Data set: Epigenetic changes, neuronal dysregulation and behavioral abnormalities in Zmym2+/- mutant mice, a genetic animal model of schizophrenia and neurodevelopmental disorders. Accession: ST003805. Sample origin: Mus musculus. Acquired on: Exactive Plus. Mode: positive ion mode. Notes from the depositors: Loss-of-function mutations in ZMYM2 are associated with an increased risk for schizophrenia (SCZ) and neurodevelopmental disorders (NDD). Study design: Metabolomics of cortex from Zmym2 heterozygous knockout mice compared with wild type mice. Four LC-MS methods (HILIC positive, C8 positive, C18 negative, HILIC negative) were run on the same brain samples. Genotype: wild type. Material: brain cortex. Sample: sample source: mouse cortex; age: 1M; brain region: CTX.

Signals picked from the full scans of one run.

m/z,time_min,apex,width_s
537.452,7.51,1.0e5,6
467.372,7.51,9.9e4,6
537.488,7.51,9.6e4,9
666.567,7.51,9.4e4,13
342.309,7.51,9.3e4,10
377.345,7.51,9.1e4,9
986.870,7.51,9.1e4,2
589.481,7.51,8.7e4,11
374.326,7.51,8.2e4,9
553.447,7.51,8.2e4,7
297.242,7.51,8.1e4,13
229.195,7.51,8.0e4,3
563.467,7.51,7.8e4,9
525.416,7.51,7.4e4,6
367.321,7.51,7.3e4,13
694.598,7.51,7.3e4,13
577.483,7.51,7.2e4,10
766.619,7.51,7.2e4,7
467.410,7.52,1.9e5,9
682.562,7.52,1.4e5,11
458.348,7.52,1.4e5,19
710.593,7.52,1.1e5,11
393.336,7.52,1.0e5,7
575.465,7.52,8.4e4,12
738.624,7.52,7.6e4,11
600.484,7.52,7.6e4,3
283.263,7.52,1.0e5,15
670.561,7.52,9.8e4,9
379.320,7.52,9.7e4,9
481.389,7.52,9.3e4,7
549.487,7.52,9.0e4,8
391.357,7.52,8.0e4,11
670.526,7.52,7.4e4,8
285.258,7.52,7.4e4,3
557.497,7.52,1.3e5,7
986.369,7.52,1.2e5,2
626.500,7.52,1.2e5,10
599.508,7.52,1.1e5,6
724.609,7.52,1.0e5,10
598.469,7.52,1.0e5,9
430.353,7.52,1.0e5,9
233.226,7.52,1.0e5,5
510.461,7.52,9.3e4,7
726.588,7.52,8.8e4,9
595.493,7.52,8.4e4,7
381.336,7.52,8.0e4,10
379.282,7.52,7.2e4,13
357.300,7.53,1.5e5,8
808.549,7.53,1.0e5,3
421.367,7.53,9.6e4,8
565.482,7.53,8.1e4,9
483.368,7.53,7.5e4,5
570.474,7.53,1.7e5,10
477.392,7.53,1.7e5,9
523.473,7.53,1.5e5,10
455.373,7.53,1.5e5,6
483.442,7.53,1.4e5,6
654.531,7.53,1.3e5,9
472.400,7.53,1.2e5,9
656.547,7.53,1.0e5,6
752.640,7.53,9.3e4,8
724.573,7.53,9.2e4,9
430.389,7.54,3.0e5,8
567.498,7.54,2.6e5,8
425.363,7.54,2.4e5,11
570.509,7.54,2.1e5,9
469.425,7.54,2.1e5,6
654.566,7.54,1.7e5,9
416.373,7.54,1.5e5,9
584.525,7.54,1.4e5,11
388.342,7.54,1.4e5,9
637.305,7.54,1.4e5,10
668.582,7.54,1.4e5,10
484.399,7.54,1.1e5,67
551.468,7.54,1.0e5,9
535.472,7.54,1.0e5,8
581.478,7.54,9.5e4,8
299.258,7.54,9.5e4,11
579.499,7.54,9.2e4,10
395.352,7.54,8.6e4,10
607.530,7.54,8.0e4,7
341.129,7.54,8.0e4,6
698.557,7.54,7.8e4,9
511.399,7.54,7.4e4,7
505.290,7.54,3.4e5,3
495.441,7.54,2.6e5,11
383.331,7.54,2.4e5,7
539.467,7.54,2.2e5,7
525.452,7.54,2.2e5,7
528.463,7.54,2.1e5,9
461.362,7.54,2.0e5,9
497.420,7.54,1.8e5,8
355.321,7.54,1.6e5,12
383.316,7.54,1.5e5,9
302.269,7.54,1.4e5,20
458.384,7.54,1.3e5,10
836.544,7.54,1.2e5,8
509.420,7.54,1.2e5,10
329.159,7.54,1.1e5,89
372.320,7.54,1.1e5,9
280.103,7.54,1.1e5,6
453.430,7.54,1.0e5,13
439.415,7.54,1.0e5,11
479.409,7.54,1.0e5,11
435.383,7.54,9.9e4,10
628.515,7.54,9.7e4,7
567.463,7.54,9.0e4,6
472.363,7.54,8.8e4,8
616.478,7.54,8.7e4,6
518.405,7.54,8.5e4,6
526.411,7.54,8.2e4,13
710.557,7.54,8.2e4,9
416.337,7.54,7.9e4,9
668.510,7.54,7.5e4,10
684.577,7.54,7.4e4,10
353.305,7.54,7.3e4,13
504.390,7.54,7.1e4,5
612.520,7.55,2.1e5,9
385.346,7.55,2.1e5,7
455.410,7.55,2.0e5,8
397.331,7.55,1.5e5,12
582.509,7.55,1.4e5,14
581.514,7.55,1.4e5,8
641.555,7.55,8.3e4,8
614.500,7.55,7.4e4,7
371.327,7.55,7.4e4,12
487.418,7.55,7.3e4,6
425.399,7.55,1.4e5,10
351.289,7.55,8.2e4,7
505.387,7.55,7.6e4,14
512.467,7.56,1.4e5,15
598.540,7.56,9.0e4,13
561.449,7.56,8.6e4,11
750.563,7.57,1.0e5,3
540.499,7.57,9.5e4,19
330.300,7.57,8.4e4,21
642.210,7.58,1.2e5,4
305.912,7.58,7.2e4,45
553.390,7.59,4.9e5,7
562.451,7.59,1.3e5,5
405.373,7.59,8.0e4,10
643.211,7.59,7.4e4,3
319.928,7.59,7.3e4,25
442.404,7.60,1.5e5,3
580.578,7.60,7.4e4,4
355.284,7.60,8.5e4,14
824.581,7.60,7.3e4,4
521.382,7.60,1.0e5,6
568.529,7.60,9.6e4,8
516.426,7.61,4.7e5,3
234.950,7.61,9.3e4,115
505.424,7.61,7.8e4,15
657.235,7.61,2.5e5,6
918.486,7.61,1.4e5,5
526.483,7.61,1.2e5,15
850.524,7.61,8.0e4,3
940.467,7.62,1.0e5,3
243.942,7.63,7.5e4,45
578.445,7.63,2.5e5,4
446.421,7.63,2.4e5,3
444.405,7.63,2.2e5,14
429.394,7.63,1.6e5,3
547.402,7.63,1.1e5,4
451.376,7.64,5.5e5,4
449.360,7.64,2.3e5,6
449.376,7.64,8.3e4,4
399.383,7.64,7.2e4,4
444.420,7.64,7.2e4,3
427.378,7.64,5.0e5,7
409.383,7.64,1.4e5,3
486.452,7.65,2.9e5,7
491.408,7.66,1.9e5,5
456.404,7.66,1.5e5,23
270.977,7.66,1.3e5,45
798.564,7.66,7.7e4,4
751.572,7.66,7.1e4,7
238.067,7.68,4.9e5,54
385.274,7.69,4.6e5,3
889.499,7.69,3.0e5,3
911.481,7.69,9.0e4,3
236.059,7.69,8.0e4,43
236.062,7.69,7.9e4,38
360.324,7.69,3.2e5,44
867.518,7.69,1.6e5,3
236.084,7.71,8.0e4,40
379.248,7.71,1.7e5,4
411.275,7.72,1.3e5,4
653.518,7.72,1.4e5,5
640.588,7.72,8.9e4,5
652.516,7.74,3.0e5,5
860.544,7.74,1.8e5,3
474.452,7.78,9.1e4,4
465.392,7.79,3.8e5,5
428.410,7.79,1.5e5,8
411.383,7.80,2.9e5,7
397.368,7.80,2.3e5,5
450.157,7.80,1.6e5,43
442.301,7.80,3.7e5,42
361.327,7.81,8.9e4,43
368.389,7.82,1.8e5,3
